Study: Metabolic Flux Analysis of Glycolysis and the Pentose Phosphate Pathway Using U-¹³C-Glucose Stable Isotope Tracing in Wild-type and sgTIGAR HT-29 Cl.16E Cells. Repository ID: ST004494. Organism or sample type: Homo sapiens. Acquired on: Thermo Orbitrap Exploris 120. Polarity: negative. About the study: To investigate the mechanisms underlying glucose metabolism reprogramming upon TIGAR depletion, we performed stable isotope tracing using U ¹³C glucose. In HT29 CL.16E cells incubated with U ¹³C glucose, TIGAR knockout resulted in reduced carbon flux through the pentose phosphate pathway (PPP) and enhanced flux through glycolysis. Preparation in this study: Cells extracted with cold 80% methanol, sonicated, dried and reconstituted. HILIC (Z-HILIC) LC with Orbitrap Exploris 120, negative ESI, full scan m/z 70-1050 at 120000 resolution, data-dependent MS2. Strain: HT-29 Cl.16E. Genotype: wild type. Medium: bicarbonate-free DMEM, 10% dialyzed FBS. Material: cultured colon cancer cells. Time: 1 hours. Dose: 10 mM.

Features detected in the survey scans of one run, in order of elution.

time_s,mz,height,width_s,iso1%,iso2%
31,93.0458,2.3e5,1,-,-
31,229.1809,2.2e5,2,-,-
31,591.2663,2.0e5,3,-,-
31,107.0502,2.0e5,1,-,-
31,271.9847,1.8e5,1,-,-
32,530.2890,1.1e6,4,33,-
32,203.0019,4.8e5,1,-,-
32,289.1657,4.7e5,2,-,-
32,610.2763,3.6e5,3,-,-
32,608.2607,3.2e5,3,-,-
32,225.1496,3.2e5,4,-,-
32,259.1115,2.7e5,2,35,-
32,193.0903,2.7e5,3,-,-
32,482.2945,2.4e5,3,42,-
32,270.2075,7.3e5,2,13,-
32,285.2071,6.5e5,3,-,-
32,297.1132,4.8e5,2,-,-
32,492.2731,3.8e5,2,-,-
32,359.0884,3.6e5,2,-,-
32,225.1107,3.3e5,1,-,-
32,480.2732,3.2e5,4,-,-
32,226.0179,3.2e5,1,-,-
32,613.2508,2.5e5,4,-,-
32,273.1342,2.5e5,2,-,-
32,611.2349,2.2e5,4,-,-
32,168.9893,1.5e6,2,-,-
32,134.8947,5.3e5,4,-,-
32,300.0877,4.7e5,2,-,-
32,538.3514,3.4e5,3,31,-
32,199.1340,3.1e5,3,-,-
32,129.0557,2.8e5,2,-,-
32,585.3522,2.3e5,2,-,-
32,859.5342,2.2e5,2,45,-
32,136.8917,1.8e5,5,-,-
32,504.2733,1.3e6,2,24,-
32,758.4977,1.1e6,2,47,-
32,786.5291,9.6e5,2,53,-
32,602.3464,9.2e5,2,37,-
32,626.3463,8.7e5,2,38,-
32,835.5345,8.2e5,2,41,12
